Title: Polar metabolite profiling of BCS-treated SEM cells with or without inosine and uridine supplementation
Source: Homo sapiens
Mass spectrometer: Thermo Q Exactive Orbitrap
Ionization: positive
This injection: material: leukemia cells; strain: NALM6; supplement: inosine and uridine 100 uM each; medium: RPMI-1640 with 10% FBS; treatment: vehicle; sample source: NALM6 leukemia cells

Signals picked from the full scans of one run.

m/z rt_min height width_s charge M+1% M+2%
188.055 6.99 1.2e5 16 - - -
614.482 6.99 1.1e5 13 - - -
155.081 6.99 1.1e5 8 - - -
277.199 6.99 1.0e5 7 - - -
99.055 6.99 8.9e4 8 - - -
231.050 7.01 3.0e5 20 - - -
282.118 7.01 2.4e5 23 - - -
359.038 7.01 1.8e5 21 - - -
189.123 7.01 1.6e5 37 - - -
344.227 7.01 1.6e5 54 - - -
115.123 7.01 1.4e5 31 - - -
384.295 7.01 1.4e5 30 - - -
506.257 7.01 1.3e5 33 - - -
548.504 7.01 1.3e5 54 - - -
135.102 7.01 1.0e5 13 - - -
125.090 7.01 1.0e5 9 - - -
113.023 7.01 1.0e5 13 - - -
236.651 7.01 7.8e4 8 - - -
113.107 7.03 1.9e5 39 - - -
813.618 7.03 1.7e5 18 - - -
266.123 7.03 1.4e5 35 - - -
305.268 7.03 1.0e5 7 - - -
237.169 7.03 9.5e4 7 - - -
252.144 7.05 8.2e5 21 - - -
123.078 7.05 7.6e5 25 - - -
192.041 7.05 2.3e5 23 - - -
382.153 7.05 2.1e5 16 - - -
784.526 7.05 1.8e5 33 - - -
201.039 7.05 1.2e5 23 - - -
333.062 7.05 8.6e4 10 - - -
333.168 7.07 3.9e5 27 - - -
329.005 7.07 2.6e5 68 - - -
187.181 7.07 7.9e4 5 - - -
164.143 7.09 2.1e5 72 - - -
140.034 7.09 1.2e5 8 - - -
507.400 7.09 1.1e5 12 - - -
100.076 7.09 9.8e4 8 - - -
75.100 7.11 1.6e5 29 - - -
200.059 7.11 1.6e5 21 - - -
395.995 7.11 1.5e5 58 - - -
312.146 7.11 1.4e5 16 - - -
164.067 7.11 9.9e4 15 - - -
775.637 7.11 9.4e4 15 - - -
122.077 7.13 7.6e5 9 - - -
231.097 7.13 4.3e5 47 - - -
357.081 7.13 2.0e5 23 - - -
71.939 7.13 1.4e5 17 - - -
179.064 7.13 1.4e5 17 - - -
168.065 7.13 1.3e5 16 - - -
230.113 7.13 1.3e5 22 - - -
216.196 7.13 1.1e5 18 - - -
328.109 7.13 1.0e5 18 - - -
202.035 7.14 4.4e5 16 - - -
147.080 7.14 1.0e5 16 - - -
354.083 7.16 3.4e5 25 - - -
146.081 7.16 2.7e5 27 - - -
401.214 7.16 2.1e5 42 - - -
358.125 7.16 1.7e5 22 - - -
236.014 7.16 1.6e5 25 - - -
192.043 7.16 1.4e5 6 - - -
665.464 7.16 8.9e4 10 - - -
239.066 7.16 8.6e4 9 - - -
286.248 7.16 7.9e4 9 - - -
174.088 7.18 2.3e5 18 - - -
116.075 7.18 1.6e5 21 - - -
116.067 7.18 1.5e5 10 - - -
116.037 7.18 1.3e5 17 - - -
339.120 7.18 1.1e5 15 - - -
518.257 7.18 8.4e4 9 - - -
187.108 7.20 1.1e5 16 - - -
416.001 7.20 1.1e5 14 - - -
126.055 7.20 8.4e4 9 - - -
327.008 7.22 2.3e5 80 - - -
397.073 7.22 2.3e5 18 - - -
119.085 7.22 2.0e5 93 - - -
205.118 7.22 1.5e5 18 - - -
172.141 7.22 1.5e5 52 - - -
366.139 7.22 1.4e5 14 - - -
84.508 7.22 1.3e5 13 - - -
123.081 7.22 1.3e5 24 - - -
188.128 7.22 1.0e5 13 - - -
240.152 7.22 8.7e4 6 - - -
214.032 7.24 4.2e5 20 - - -
146.980 7.24 3.7e5 15 - - -
375.198 7.24 3.3e5 20 - - -
205.068 7.24 3.2e5 18 - - -
318.079 7.24 1.7e5 16 - - -
398.129 7.24 1.3e5 31 - - -
237.196 7.24 1.2e5 44 - - -
301.053 7.24 1.2e5 12 - - -
191.102 7.26 3.1e5 18 - - -
277.102 7.26 2.8e5 21 - - -
123.087 7.26 1.7e5 8 - - -
138.076 7.26 1.2e5 13 - - -
813.617 7.26 1.0e5 6 - - -
277.199 7.26 9.9e4 9 - - -
258.123 7.28 6.9e5 5 - - -
178.071 7.28 6.0e5 26 - - -
322.295 7.28 1.2e5 14 - - -
794.604 7.28 1.2e5 8 - - -
312.126 7.28 1.2e5 25 - - -
176.055 7.28 1.0e5 15 - - -
433.331 7.28 9.8e4 9 - - -
98.984 7.30 2.7e5 7 - - -
187.126 7.30 1.7e5 162 - - -
206.066 7.30 1.5e5 23 - - -
220.101 7.30 1.3e5 15 - - -
205.082 7.30 1.3e5 10 - - -
263.123 7.30 1.3e5 15 - - -
209.044 7.30 1.1e5 15 - - -
273.057 7.30 1.1e5 9 - - -
168.065 7.30 1.1e5 12 - - -
163.112 7.30 9.3e4 15 - - -
785.585 7.30 8.3e4 7 - - -
86.096 7.32 3.6e5 8 - - -
258.083 7.32 3.0e5 8 - - -
214.180 7.32 2.4e5 38 - - -
123.040 7.32 1.8e5 23 - - -
241.117 7.32 1.4e5 23 - - -
276.089 7.32 1.2e5 8 - - -
782.567 7.32 1.1e5 27 - - -
229.082 7.32 1.0e5 16 - - -
234.077 7.34 1.7e5 31 - - -
258.168 7.34 1.6e5 9 - - -
128.107 7.34 1.2e5 27 - - -
433.094 7.34 1.1e5 12 - - -
400.144 7.34 1.0e5 6 - - -
123.100 7.36 2.4e5 22 - - -
114.091 7.36 2.1e5 82 - - -
150.027 7.36 2.0e5 81 - - -
230.175 7.36 1.7e5 77 - - -
218.066 7.36 1.6e5 17 - - -
413.021 7.36 1.2e5 17 - - -
84.508 7.36 1.1e5 7 - - -
138.091 7.36 1.1e5 21 - - -
663.453 7.38 3.3e5 82 - - -
90.091 7.38 2.8e5 33 - - -
147.029 7.38 2.5e5 16 - - -
202.180 7.38 1.8e5 70 - - -
297.134 7.38 1.8e5 74 - - -
621.439 7.38 1.2e5 8 - - -
665.464 7.38 1.1e5 6 - - -
410.373 7.39 2.2e5 81 - - -
206.102 7.39 1.7e5 12 - - -
159.113 7.39 1.7e5 132 - - -
173.092 7.39 1.6e5 6 - - -
81.045 7.39 1.4e5 30 - - -
71.939 7.39 1.3e5 9 - - -
118.065 7.39 1.2e5 13 - - -
402.132 7.41 6.1e5 21 - - -
281.139 7.41 2.3e5 48 - - -
83.060 7.43 8.9e5 268 - - -
98.984 7.43 7.4e5 8 - - -
283.109 7.43 5.8e5 22 - - -
296.065 7.43 3.7e5 17 - - -
676.062 7.43 3.5e5 18 - - -
131.085 7.43 2.3e5 166 - - -
128.143 7.43 1.7e5 25 - - -
258.079 7.45 6.1e5 22 - - -
294.108 7.45 2.6e5 13 - - -
95.060 7.45 1.6e5 39 - - -
72.081 7.45 1.3e5 11 - - -
71.073 7.47 8.8e5 13 - - -
150.128 7.47 3.6e5 116 - - -
170.118 7.47 2.8e5 76 - - -
515.212 7.49 7.3e5 16 - - -
290.134 7.49 4.0e5 28 - - -
173.201 7.49 3.3e5 46 - - -
306.263 7.49 2.8e5 20 - - -
132.025 7.51 8.3e5 9 - - -
189.196 7.51 2.7e5 15 - - -
746.568 7.51 2.0e5 26 - - -
394.134 7.53 5.3e5 18 - - -
441.131 7.53 4.9e5 22 - - -
156.077 7.53 3.9e5 22 - - -
309.227 7.53 2.9e5 22 - - -
526.431 7.53 2.6e5 9 - - -
102.128 7.53 1.5e5 8 - - -
165.087 7.55 8.1e5 34 - - -
258.136 7.55 7.2e5 24 - - -
131.162 7.55 3.9e5 28 - - -
194.117 7.55 3.0e5 75 - - -
185.077 7.55 2.5e5 14 - - -
458.122 7.57 8.5e5 15 - - -
344.040 7.57 4.7e5 18 - - -
240.099 7.57 3.3e5 14 - - -
718.572 7.57 2.9e5 34 - - -
79.006 7.57 2.5e5 11 - - -
102.091 7.57 2.5e5 28 - - -
187.071 7.59 9.0e5 13 - - -
342.102 7.59 7.3e5 15 - - -
389.056 7.59 6.2e5 16 - - -
87.079 7.59 4.5e5 21 - - -
430.127 7.59 4.3e5 20 - - -
721.505 7.59 3.9e5 40 1 68 -
263.145 7.59 3.5e5 10 - - -
446.159 7.59 3.4e5 13 - - -
620.434 7.59 3.4e5 11 - - -
403.305 7.59 3.2e5 32 - - -
347.058 7.61 8.4e5 15 - - -
